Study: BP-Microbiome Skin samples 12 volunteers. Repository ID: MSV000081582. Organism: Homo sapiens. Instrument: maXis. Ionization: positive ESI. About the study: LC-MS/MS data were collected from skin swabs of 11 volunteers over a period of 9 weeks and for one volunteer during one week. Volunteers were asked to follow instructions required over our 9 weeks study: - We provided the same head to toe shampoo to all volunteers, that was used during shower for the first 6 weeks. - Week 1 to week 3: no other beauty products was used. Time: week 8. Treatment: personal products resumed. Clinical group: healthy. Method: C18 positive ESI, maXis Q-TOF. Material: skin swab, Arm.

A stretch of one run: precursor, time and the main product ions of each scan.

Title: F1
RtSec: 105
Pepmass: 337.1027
mz: [141.103,160.133,166.105,175.133,180.098,184.076,206.094,259.168,319.823,337.102]
intensity: [31.05,34.20,22.63,29.47,25.78,23.68,25.78,38.43,22.63,100.00]

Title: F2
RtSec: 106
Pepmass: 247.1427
mz: [103.873,138.085,183.112,193.988,211.125,211.208,213.113,229.118,230.118,247.140]
intensity: [37.33,39.43,25.34,14.09,45.78,38.72,32.40,100.00,31.69,27.47]

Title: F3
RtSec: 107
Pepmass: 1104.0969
mz: [181.083,183.097,184.105,575.213,847.446,897.284,898.464,943.990,1039.926,1041.005]
intensity: [20.62,100.00,26.76,26.32,26.76,21.06,21.06,33.76,23.68,23.24]

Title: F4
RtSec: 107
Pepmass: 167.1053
mz: [84.964,85.061,105.933,144.995,148.975,151.099]
intensity: [46.67,73.31,10.00,63.32,69.98,100.00]

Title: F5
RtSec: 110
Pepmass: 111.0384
mz: [83.083,87.006,88.024,89.989,98.944,99.012,100.089,109.143]
intensity: [43.07,40.77,54.64,20.00,13.84,100.00,16.15,23.07]

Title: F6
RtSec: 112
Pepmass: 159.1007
mz: [88.934,94.076,97.968,99.945,113.093,114.061,117.038,141.088,146.021,159.100]
intensity: [43.70,36.13,39.50,38.65,52.93,43.70,43.70,86.57,38.65,100.00]

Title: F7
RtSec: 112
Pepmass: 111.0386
mz: [87.002,88.024,91.102,99.011,100.037,106.031,111.037]
intensity: [100.00,32.23,16.11,67.77,56.40,44.97,38.26]

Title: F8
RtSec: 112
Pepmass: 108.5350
mz: [90.943,96.012,100.033,105.000]
intensity: [92.87,100.00,21.42,72.85]

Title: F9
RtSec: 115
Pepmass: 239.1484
mz: [99.051,110.098,119.088,129.088,179.118,181.091,182.082,195.122,196.150,196.926]
intensity: [53.22,65.14,94.48,52.29,55.03,54.15,63.28,100.00,65.14,58.69]

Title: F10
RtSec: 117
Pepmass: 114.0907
mz: [97.032,114.090]
intensity: [12.83,100.00]

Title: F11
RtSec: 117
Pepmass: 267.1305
mz: [96.047,125.077,178.979,179.106,200.012,207.098,227.919,249.113,251.138,267.130]
intensity: [42.16,22.17,24.87,22.71,28.64,24.33,24.87,22.17,28.10,100.00]

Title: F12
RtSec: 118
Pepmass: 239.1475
mz: [89.056,107.066,133.085,135.116,142.123,159.086,163.081,163.105,177.106,221.077]
intensity: [100.00,23.68,32.10,33.16,32.62,21.58,40.01,40.01,23.15,32.62]

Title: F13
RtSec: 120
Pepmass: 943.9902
mz: [317.123,337.137,425.943,428.038,466.043,487.059,647.997,704.599,886.503,943.993]
intensity: [28.08,20.69,20.20,18.71,26.61,19.70,26.61,27.59,25.61,100.00]

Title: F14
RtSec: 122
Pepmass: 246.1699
mz: [85.028,114.099,123.082,137.043,156.077,160.060,171.063,187.094,188.065,246.172]
intensity: [18.58,22.60,20.13,18.26,17.96,19.19,19.19,34.67,20.13,100.00]

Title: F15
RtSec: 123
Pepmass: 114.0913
mz: [97.063,114.091]
intensity: [30.66,100.00]

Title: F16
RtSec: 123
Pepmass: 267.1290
mz: [129.055,135.118,139.047,149.062,207.105,217.137,231.211,239.137,249.119,267.131]
intensity: [24.18,31.15,25.12,27.44,23.72,33.96,29.30,21.40,37.21,100.00]

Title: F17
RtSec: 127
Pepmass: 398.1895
mz: [167.070,197.149,233.083,253.041,273.112,281.184,340.210,351.131,352.185,398.194]
intensity: [34.38,29.47,24.21,22.80,24.91,23.16,22.80,23.51,34.38,100.00]

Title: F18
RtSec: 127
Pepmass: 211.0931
mz: [95.046,99.079,109.101,133.083,138.069,150.068,188.056,193.122,195.117,199.116]
intensity: [71.88,67.19,100.00,92.19,90.62,76.56,70.31,73.44,71.88,84.38]

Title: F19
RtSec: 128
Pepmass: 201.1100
mz: [112.083,135.963,137.057,159.967,177.967,182.993,183.104,184.103,189.050,201.110]
intensity: [58.64,69.82,48.27,50.88,60.35,51.71,82.76,100.00,56.05,70.70]

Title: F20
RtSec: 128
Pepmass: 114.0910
mz: [113.059,114.091]
intensity: [55.86,100.00]

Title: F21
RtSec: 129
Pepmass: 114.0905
mz: [113.019,113.095,114.090,114.199]
intensity: [20.15,16.66,100.00,6.20]

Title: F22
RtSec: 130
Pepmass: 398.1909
mz: [93.042,154.064,167.068,168.073,187.141,212.084,263.184,282.182,352.185,398.190]
intensity: [46.51,59.67,68.99,57.37,46.51,49.61,47.29,51.17,63.57,100.00]

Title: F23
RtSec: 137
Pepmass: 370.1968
mz: [91.052,147.068,168.071,217.070,262.137,308.079,309.176,324.194,350.085,370.195]
intensity: [15.06,13.83,13.83,17.29,15.06,14.07,14.32,56.54,15.81,100.00]

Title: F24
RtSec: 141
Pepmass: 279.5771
mz: [108.014,109.108,110.980,146.046,158.993,174.066,206.105,213.067,232.061,259.063]
intensity: [46.97,47.73,54.54,62.11,46.22,67.43,56.05,43.95,88.62,100.00]

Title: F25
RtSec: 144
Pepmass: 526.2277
mz: [186.085,211.073,212.075,253.095,266.176,293.114,322.223,347.147,368.193,484.005]
intensity: [47.75,100.00,46.26,47.02,50.73,54.49,44.78,44.78,44.78,48.51]

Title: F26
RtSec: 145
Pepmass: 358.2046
mz: [95.083,103.038,163.078,185.172,195.116,235.117,284.024,339.107,347.660,350.762]
intensity: [51.86,47.36,100.00,47.36,39.09,63.92,51.86,51.12,42.85,42.11]

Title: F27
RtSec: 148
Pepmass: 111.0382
mz: [82.993,83.051,87.006,88.024,99.014]
intensity: [39.01,43.90,100.00,57.71,60.99]

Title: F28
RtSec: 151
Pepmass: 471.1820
mz: [136.079,185.040,196.076,265.048,283.112,283.150,287.098,357.222,469.234,471.181]
intensity: [39.14,38.04,34.79,37.50,100.00,43.48,33.69,39.67,48.90,73.39]

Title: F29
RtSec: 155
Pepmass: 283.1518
mz: [123.080,165.076,199.121,231.138,247.127,251.085,252.093,260.091,265.139,283.152]
intensity: [35.11,33.52,27.66,31.37,30.86,51.61,27.12,37.77,52.64,100.00]

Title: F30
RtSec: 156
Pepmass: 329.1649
mz: [107.047,133.083,150.100,151.039,161.028,166.084,244.084,269.137,311.133,329.166]
intensity: [75.68,33.69,33.15,39.77,35.91,35.35,33.69,100.00,34.25,44.19]

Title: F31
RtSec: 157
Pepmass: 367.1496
mz: [95.083,119.079,136.086,237.088,250.077,330.165,348.184,349.139,350.156,352.892]
intensity: [77.68,67.05,68.09,80.86,80.86,64.91,61.73,100.00,74.45,62.77]

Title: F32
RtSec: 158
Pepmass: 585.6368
mz: [129.102,169.093,181.047,195.095,263.100,343.216,353.193,406.208,582.301,585.638]
intensity: [74.14,52.44,100.00,56.66,51.73,54.55,70.63,58.03,53.84,85.97]

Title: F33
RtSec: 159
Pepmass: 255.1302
mz: [133.090,140.101,160.085,195.098,196.098,201.090,209.150,237.152,239.150,255.128]
intensity: [20.35,20.35,21.40,100.00,38.60,23.16,21.40,20.00,34.74,67.04]

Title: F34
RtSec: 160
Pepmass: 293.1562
mz: [133.051,144.085,154.118,166.086,257.173,265.184,277.117,281.070,291.121,293.158]
intensity: [43.70,63.04,49.58,73.10,60.50,66.41,100.00,53.76,49.58,81.49]

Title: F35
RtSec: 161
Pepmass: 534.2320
mz: [137.058,218.160,255.135,269.194,271.093,273.114,316.125,327.136,451.183,452.165]
intensity: [80.27,46.26,43.53,44.21,100.00,46.26,53.08,44.21,55.76,90.48]

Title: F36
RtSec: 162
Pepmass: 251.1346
mz: [114.946,131.079,157.089,162.094,165.051,165.086,191.020,191.102,193.067,249.119]
intensity: [29.30,29.81,50.49,28.78,28.78,27.27,27.78,100.00,35.35,26.76]

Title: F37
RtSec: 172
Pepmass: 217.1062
mz: [97.038,112.047,154.054,156.141,157.125,158.007,183.111,199.099,200.071,217.109]
intensity: [54.49,40.65,59.33,39.84,42.29,41.46,46.34,45.53,41.46,100.00]

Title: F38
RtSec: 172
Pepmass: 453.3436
mz: [113.072,147.042,181.048,195.000,199.062,209.087,343.107,395.134,421.186,441.718]
intensity: [35.67,32.67,100.00,31.67,47.73,35.67,34.67,31.67,32.15,37.70]

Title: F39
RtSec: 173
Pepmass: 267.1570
mz: [95.085,122.102,124.039,153.088,167.103,173.076,234.155,249.099,258.080,267.155]
intensity: [41.11,34.96,37.43,40.50,42.94,36.82,36.82,36.82,49.07,100.00]

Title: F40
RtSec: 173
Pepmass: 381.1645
mz: [103.054,146.077,162.099,207.064,243.091,300.182,321.193,345.178,363.155,381.164]
intensity: [13.53,13.53,13.31,20.17,16.74,13.53,19.10,14.16,32.62,100.00]

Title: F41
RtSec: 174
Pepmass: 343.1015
mz: [86.098,89.024,97.025,163.075,181.048,301.151,325.093,326.092,334.306,343.105]
intensity: [11.56,12.56,11.56,20.43,100.00,12.73,16.08,17.59,12.73,15.58]

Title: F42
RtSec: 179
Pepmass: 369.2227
mz: [96.998,132.096,152.106,211.130,221.136,261.095,333.206,352.190,367.201,369.220]
intensity: [36.52,34.28,35.40,35.96,30.91,33.72,34.84,30.91,57.86,100.00]

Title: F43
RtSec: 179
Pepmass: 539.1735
mz: [137.061,159.091,181.048,197.079,219.133,252.024,264.081,348.094,371.144,537.174]
intensity: [27.34,27.34,100.00,35.47,28.20,27.78,27.34,35.47,31.20,55.13]

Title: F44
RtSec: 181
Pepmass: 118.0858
mz: [107.517,118.085]
intensity: [17.29,100.00]

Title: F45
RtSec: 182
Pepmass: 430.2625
mz: [125.095,215.138,247.168,325.224,332.093,355.214,369.285,370.234,413.234,414.342]
intensity: [54.59,41.85,44.68,41.85,41.14,46.09,41.85,100.00,83.69,46.09]

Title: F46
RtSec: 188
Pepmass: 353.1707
mz: [88.041,139.117,155.097,193.042,237.158,259.098,292.166,310.083,335.159,353.170]
intensity: [36.28,37.82,37.82,50.78,38.33,42.99,36.79,79.79,76.66,100.00]

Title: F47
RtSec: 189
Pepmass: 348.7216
mz: [102.065,124.079,133.082,164.105,177.114,210.123,310.089,319.087,340.210,340.711]
intensity: [45.29,44.02,69.19,45.29,71.04,45.29,100.00,43.41,57.86,59.77]

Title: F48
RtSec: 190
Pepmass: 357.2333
mz: [128.108,133.084,163.075,198.155,245.113,279.154,309.109,318.201,340.212,341.707]
intensity: [46.66,100.00,42.43,45.46,56.98,42.43,41.21,43.04,90.92,44.85]

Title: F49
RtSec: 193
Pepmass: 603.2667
mz: [131.056,167.071,168.073,181.054,265.106,391.137,415.159,416.187,459.159,476.165]
intensity: [50.00,69.29,64.29,100.00,47.13,46.41,68.54,52.84,45.69,45.01]

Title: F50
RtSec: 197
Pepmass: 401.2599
mz: [89.056,133.088,238.176,243.149,312.172,331.184,340.221,383.255,384.235,393.238]
intensity: [47.75,78.08,44.38,44.38,44.95,42.14,43.26,52.25,100.00,67.43]

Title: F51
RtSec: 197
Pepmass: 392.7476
mz: [111.005,169.103,207.104,209.127,216.136,243.150,376.271,381.122,384.740,391.216]
intensity: [63.62,60.35,55.37,69.43,56.20,100.00,66.94,61.96,99.17,57.86]

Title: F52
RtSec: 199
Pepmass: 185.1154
mz: [109.126,125.059,127.114,139.112,142.049,149.096,150.102,151.102,153.064,181.123]
intensity: [82.67,49.03,100.00,65.40,69.21,62.50,65.40,78.81,55.74,54.78]

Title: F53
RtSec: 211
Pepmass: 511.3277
mz: [124.076,136.090,181.051,199.125,309.211,330.205,335.143,383.182,494.802,502.816]
intensity: [22.88,26.56,30.62,26.56,25.46,25.83,23.62,23.62,43.53,100.00]

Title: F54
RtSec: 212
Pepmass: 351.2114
mz: [95.048,177.109,235.094,236.097,260.200,289.197,313.913,315.164,315.184,351.215]
intensity: [29.88,26.34,31.67,20.64,22.06,20.64,20.29,21.70,31.67,100.00]

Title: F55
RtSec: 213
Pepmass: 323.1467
mz: [123.082,175.085,188.127,194.124,206.117,281.014,281.181,287.144,306.200,323.149]
intensity: [17.52,19.95,16.98,16.71,17.52,18.32,21.84,17.25,18.32,100.00]

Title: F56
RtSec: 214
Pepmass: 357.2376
mz: [127.111,151.039,163.069,169.121,177.056,192.135,206.114,279.195,297.207,325.199]
intensity: [45.31,48.93,79.83,49.63,51.81,52.54,43.16,100.00,71.92,39.58]

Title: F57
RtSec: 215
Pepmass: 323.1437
mz: [112.116,113.072,151.085,165.092,208.042,215.132,271.092,288.245,305.170,323.146]
intensity: [21.92,24.02,18.02,20.12,21.92,19.82,17.42,19.21,21.92,100.00]

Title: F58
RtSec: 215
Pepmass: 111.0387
mz: [87.001,88.024,96.007]
intensity: [50.39,100.00,53.56]

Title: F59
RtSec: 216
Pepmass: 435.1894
mz: [107.046,111.043,121.040,121.100,125.097,133.066,229.139,417.184,418.174,435.191]
intensity: [27.54,24.28,49.27,26.10,30.08,33.33,25.73,33.69,23.91,100.00]

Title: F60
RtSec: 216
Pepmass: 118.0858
mz: [84.900,118.085]
intensity: [1.97,100.00]
